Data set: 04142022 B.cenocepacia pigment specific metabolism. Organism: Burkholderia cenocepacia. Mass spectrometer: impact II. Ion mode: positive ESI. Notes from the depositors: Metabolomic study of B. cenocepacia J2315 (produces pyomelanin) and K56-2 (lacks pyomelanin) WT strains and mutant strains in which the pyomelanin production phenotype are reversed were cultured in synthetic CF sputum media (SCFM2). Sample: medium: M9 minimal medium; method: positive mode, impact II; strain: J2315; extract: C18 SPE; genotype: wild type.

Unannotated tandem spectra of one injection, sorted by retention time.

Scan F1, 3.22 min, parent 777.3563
263.173;339, 287.129;3752, 288.132;457, 356.150;644, 374.161;1621, 441.191;434, 655.252;377, 759.347;322, 777.355;9999

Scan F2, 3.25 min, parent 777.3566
287.129;3581, 288.132;337, 356.149;445, 374.162;1683, 399.220;266, 655.251;413, 777.355;9999

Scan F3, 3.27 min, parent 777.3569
263.172;403, 287.129;3899, 288.131;604, 356.150;499, 374.162;1694, 375.162;329, 655.247;325, 777.355;9999

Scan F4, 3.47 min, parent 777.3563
263.172;276, 287.129;3393, 288.133;394, 356.152;534, 374.161;1512, 375.164;223, 399.219;275, 441.191;399, 459.179;156, 505.184;202, 627.257;212, 655.253;426, 759.345;289, 777.355;9999

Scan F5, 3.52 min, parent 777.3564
263.172;340, 287.129;5234, 288.132;597, 356.151;891, 374.161;2837, 375.165;488, 399.219;440, 400.143;275, 441.192;588, 505.186;414, 655.253;512, 723.326;246, 759.348;309, 777.356;9999

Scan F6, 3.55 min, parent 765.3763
263.171;704, 287.130;1023, 350.203;693, 374.162;555, 385.247;456, 481.226;511, 737.404;500, 749.403;419, 753.398;9999, 754.401;3662, 755.404;1049, 761.361;2734, 762.363;1753, 763.368;841

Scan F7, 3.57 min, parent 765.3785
105.103;450, 263.171;565, 287.129;1032, 350.204;681, 374.162;585, 385.246;626, 481.226;490, 737.403;449, 753.398;9999, 754.401;3774, 755.403;944, 761.361;2712, 762.365;1615, 763.370;825

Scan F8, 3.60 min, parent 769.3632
215.139;4902, 272.160;1178, 287.129;1949, 374.162;966, 385.244;5385, 386.248;859, 655.254;628, 753.398;4384, 754.400;2318, 755.404;1041, 759.346;529, 761.361;9999, 762.364;3681, 763.367;762

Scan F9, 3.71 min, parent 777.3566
263.171;293, 287.129;4340, 288.132;407, 356.151;652, 374.162;1950, 375.165;311, 399.219;283, 441.192;423, 459.178;206, 505.183;296, 627.256;209, 655.251;430, 759.345;249, 777.355;9999

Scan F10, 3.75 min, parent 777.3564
263.171;258, 287.129;3872, 288.131;494, 356.151;599, 374.162;1814, 375.164;225, 399.217;298, 401.088;176, 441.193;361, 505.182;220, 655.251;370, 759.344;235, 761.360;292, 777.355;9999

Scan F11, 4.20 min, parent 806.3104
316.083;1378, 317.088;424, 369.025;328, 373.104;358, 403.114;716, 404.121;398, 430.100;238, 443.087;236, 455.110;245, 473.121;1034, 474.121;374, 788.296;267, 804.314;508, 806.309;9999

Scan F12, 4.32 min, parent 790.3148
229.154;416, 244.129;222, 247.175;411, 301.097;719, 311.081;434, 340.106;243, 357.111;288, 388.129;739, 414.107;263, 427.114;425, 457.126;1540, 458.130;436, 788.320;580, 790.315;9999

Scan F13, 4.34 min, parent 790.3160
229.155;565, 244.129;388, 247.176;453, 301.095;564, 311.079;420, 339.014;353, 369.026;236, 388.129;747, 414.108;285, 427.116;307, 457.126;1809, 458.128;388, 788.319;555, 790.313;9999

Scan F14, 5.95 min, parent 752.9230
70.065;1767, 215.139;9999, 226.118;1348, 229.154;2553, 263.140;1233, 316.186;1240, 340.162;2363, 344.182;2313, 453.245;1849, 530.297;1164, 653.360;4619, 654.363;1656, 751.368;2370, 752.919;4465

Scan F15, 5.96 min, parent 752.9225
70.065;1772, 215.138;9999, 216.142;1193, 226.118;1742, 229.154;1992, 316.187;1228, 340.161;3440, 344.183;1788, 360.191;1028, 453.246;1678, 653.359;5165, 654.363;2009, 751.366;1483, 752.919;5209

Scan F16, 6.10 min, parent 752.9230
70.065;1313, 215.139;9999, 216.142;1283, 226.118;1564, 230.114;713, 316.186;1116, 340.162;3122, 425.251;832, 453.246;1990, 454.249;568, 638.351;817, 653.361;6288, 654.365;1985, 752.919;4575

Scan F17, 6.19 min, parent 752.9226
70.065;1335, 173.128;655, 215.139;9999, 216.142;1210, 226.119;1772, 230.114;565, 316.187;1271, 340.162;2688, 425.252;712, 453.245;1788, 638.352;746, 653.361;6220, 654.364;1891, 752.921;4758

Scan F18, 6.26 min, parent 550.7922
70.065;3195, 136.075;1825, 155.081;1415, 183.149;1410, 213.087;895, 217.133;1018, 230.113;9999, 231.116;1030, 235.144;1236, 245.128;922, 252.134;878, 263.139;1214, 337.223;1756, 419.726;730

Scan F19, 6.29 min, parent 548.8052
70.065;2654, 136.076;1566, 155.081;1178, 183.149;1163, 213.087;824, 217.133;950, 230.113;9999, 235.144;1151, 245.128;871, 252.134;715, 263.139;1113, 337.223;1481, 365.218;666, 419.726;855

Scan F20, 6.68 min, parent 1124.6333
199.144;294, 342.181;890, 344.182;1117, 454.230;395, 455.265;989, 472.240;477, 583.325;2156, 584.328;713, 781.459;1071, 782.463;514, 926.497;2978, 927.500;1554, 928.501;390, 1124.633;9999

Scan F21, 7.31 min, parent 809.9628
70.065;774, 215.140;453, 229.153;501, 244.128;597, 263.139;2629, 360.191;9999, 361.195;2531, 459.258;503, 809.960;2390

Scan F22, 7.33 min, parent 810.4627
70.066;523, 72.081;390, 197.127;381, 200.139;518, 215.138;399, 229.155;385, 244.127;528, 263.139;2467, 264.143;373, 360.191;9999, 361.195;2243, 459.260;355, 810.461;2179

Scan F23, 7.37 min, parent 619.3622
70.065;9784, 72.081;7743, 86.096;6933, 132.102;8793, 171.151;4770, 185.165;5009, 199.108;5263, 213.159;6991, 227.102;8525, 245.116;9184, 312.229;5161, 344.181;8456, 457.264;5571, 619.360;9999

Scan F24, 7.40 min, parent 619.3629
70.066;9999, 72.081;6625, 86.097;6513, 132.102;4004, 185.164;3830, 213.159;7060, 227.103;5693, 245.117;7655, 312.228;5756, 342.181;3469, 344.181;5537, 457.263;4633, 540.005;6542, 619.362;7255

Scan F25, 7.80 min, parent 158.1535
102.091;2116, 158.154;9999

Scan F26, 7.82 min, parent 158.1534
102.091;1948, 158.153;9999

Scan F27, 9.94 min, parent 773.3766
175.015;1000, 231.078;826, 275.067;789, 331.130;9999, 332.135;1564, 387.193;9481, 388.196;1664, 389.197;218, 773.376;551

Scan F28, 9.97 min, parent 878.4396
388.247;699, 416.241;2228, 417.246;530, 432.236;363, 460.231;1213, 461.233;281, 492.256;9999, 493.260;2494, 494.263;365

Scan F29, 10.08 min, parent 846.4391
107.086;236, 119.085;9999, 120.089;904, 129.054;604, 135.080;3667, 136.083;311, 147.065;536, 281.138;1207, 415.211;5585, 416.215;1268, 432.237;2445, 433.240;712, 437.193;5097

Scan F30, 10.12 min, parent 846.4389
119.085;9999, 120.089;842, 129.055;420, 135.080;3203, 136.084;238, 147.065;431, 281.137;904, 415.211;5102, 416.214;1203, 432.237;2220, 433.241;475, 437.193;4272
